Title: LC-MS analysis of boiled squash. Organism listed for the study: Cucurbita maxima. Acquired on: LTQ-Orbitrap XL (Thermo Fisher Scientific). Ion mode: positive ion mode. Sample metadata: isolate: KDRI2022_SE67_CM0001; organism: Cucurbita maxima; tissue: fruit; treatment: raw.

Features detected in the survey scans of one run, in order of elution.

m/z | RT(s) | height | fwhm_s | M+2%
247.058 | 695 | 7.8e4 | 10 | -
332.123 | 695 | 7.4e4 | 10 | -
423.118 | 695 | 7.2e4 | 13 | -
153.547 | 695 | 7.2e4 | 11 | -
325.089 | 697 | 1.6e5 | 11 | -
228.075 | 697 | 1.1e5 | 10 | -
152.527 | 697 | 8.2e4 | 11 | -
413.123 | 697 | 7.7e4 | 11 | -
158.003 | 698 | 6.2e5 | 42 | -
540.612 | 698 | 2.8e5 | 64 | -
206.012 | 698 | 1.0e5 | 11 | -
344.091 | 702 | 2.4e5 | 13 | -
235.175 | 702 | 8.5e4 | 18 | -
288.090 | 703 | 1.0e5 | 11 | -
307.075 | 703 | 9.4e4 | 8 | -
307.089 | 703 | 8.1e4 | 10 | -
319.062 | 705 | 1.3e5 | 10 | -
160.108 | 705 | 1.1e5 | 10 | -
174.076 | 705 | 1.0e5 | 13 | -
1146.754 | 711 | 4.3e5 | 104 | -
157.013 | 713 | 8.9e4 | 11 | -
175.024 | 713 | 7.5e4 | 11 | -
102.091 | 715 | 4.4e5 | 47 | -
118.086 | 715 | 2.6e5 | 25 | -
227.035 | 715 | 7.7e4 | 52 | -
144.982 | 716 | 1.4e5 | 67 | -
182.985 | 716 | 1.2e5 | 90 | -
132.004 | 716 | 1.0e5 | 55 | -
754.298 | 718 | 1.8e5 | 7 | -
149.953 | 718 | 9.9e4 | 66 | -
551.351 | 720 | 9.6e4 | 67 | -
1147.758 | 721 | 3.0e5 | 104 | -
196.154 | 721 | 1.1e5 | 44 | -
235.186 | 721 | 9.3e4 | 73 | -
436.342 | 723 | 2.3e5 | 109 | -
141.959 | 723 | 1.6e5 | 63 | -
199.180 | 723 | 1.1e5 | 915 | -
391.284 | 725 | 2.1e5 | 864 | -
175.090 | 725 | 1.5e5 | 139 | -
188.092 | 725 | 1.2e5 | 11 | -
189.980 | 725 | 1.2e5 | 64 | -
207.044 | 725 | 8.9e4 | 11 | -
449.224 | 725 | 8.6e4 | 8 | -
158.045 | 726 | 1.6e5 | 11 | -
206.102 | 726 | 8.9e4 | 10 | -
388.109 | 728 | 2.1e5 | 6 | -
238.071 | 728 | 1.3e5 | 8 | -
148.953 | 730 | 9.1e4 | 64 | -
253.122 | 731 | 4.4e5 | 8 | -
204.027 | 731 | 1.9e5 | 58 | -
166.072 | 731 | 1.1e5 | 6 | -
139.050 | 731 | 1.0e5 | 8 | -
137.132 | 731 | 7.6e4 | 379 | -
469.354 | 731 | 7.2e4 | 64 | -
250.050 | 733 | 1.6e5 | 55 | -
132.102 | 734 | 6.9e5 | 5 | -
354.176 | 734 | 2.5e5 | 8 | -
157.086 | 734 | 1.4e5 | 13 | -
175.096 | 734 | 1.4e5 | 10 | -
245.077 | 734 | 8.1e4 | 10 | -
221.092 | 736 | 5.3e5 | 10 | -
468.146 | 736 | 2.2e5 | 6 | -
388.181 | 736 | 1.2e5 | 11 | -
280.139 | 738 | 4.5e5 | 8 | -
325.197 | 738 | 3.0e5 | 8 | -
158.045 | 738 | 2.9e5 | 8 | -
739.250 | 738 | 1.8e5 | 6 | -
756.277 | 738 | 1.4e5 | 6 | -
235.176 | 738 | 1.0e5 | 24 | -
235.186 | 738 | 9.1e4 | 26 | -
402.160 | 738 | 8.2e4 | 19 | -
190.071 | 739 | 2.6e5 | 10 | -
264.071 | 739 | 1.5e5 | 8 | -
541.281 | 739 | 1.0e5 | 61 | -
253.128 | 739 | 8.1e4 | 10 | -
298.186 | 739 | 7.5e4 | 10 | -
342.139 | 741 | 2.0e5 | 10 | -
324.165 | 741 | 1.3e5 | 6 | -
916.351 | 741 | 1.2e5 | 8 | -
307.102 | 741 | 1.1e5 | 11 | -
370.171 | 741 | 7.6e4 | 10 | -
296.170 | 744 | 1.6e5 | 8 | -
227.139 | 744 | 1.3e5 | 17 | -
410.202 | 744 | 7.6e4 | 6 | -
382.207 | 746 | 1.2e5 | 8 | -
165.054 | 747 | 7.3e4 | 6 | -
322.107 | 749 | 3.4e5 | 9 | 11
516.228 | 749 | 1.4e5 | 10 | -
309.118 | 749 | 1.0e5 | 18 | -
133.099 | 750 | 4.1e5 | 6 | -
230.024 | 750 | 9.3e4 | 13 | -
428.212 | 750 | 9.2e4 | 9 | -
560.255 | 750 | 7.2e4 | 6 | -
458.223 | 752 | 3.5e5 | 10 | -
204.134 | 752 | 2.1e5 | 7 | -
456.207 | 752 | 1.3e5 | 15 | -
344.134 | 752 | 7.3e4 | 18 | -
1232.792 | 752 | 7.3e4 | 13 | 25
391.146 | 753 | 5.5e5 | 6 | -
133.099 | 753 | 4.5e5 | 4 | -
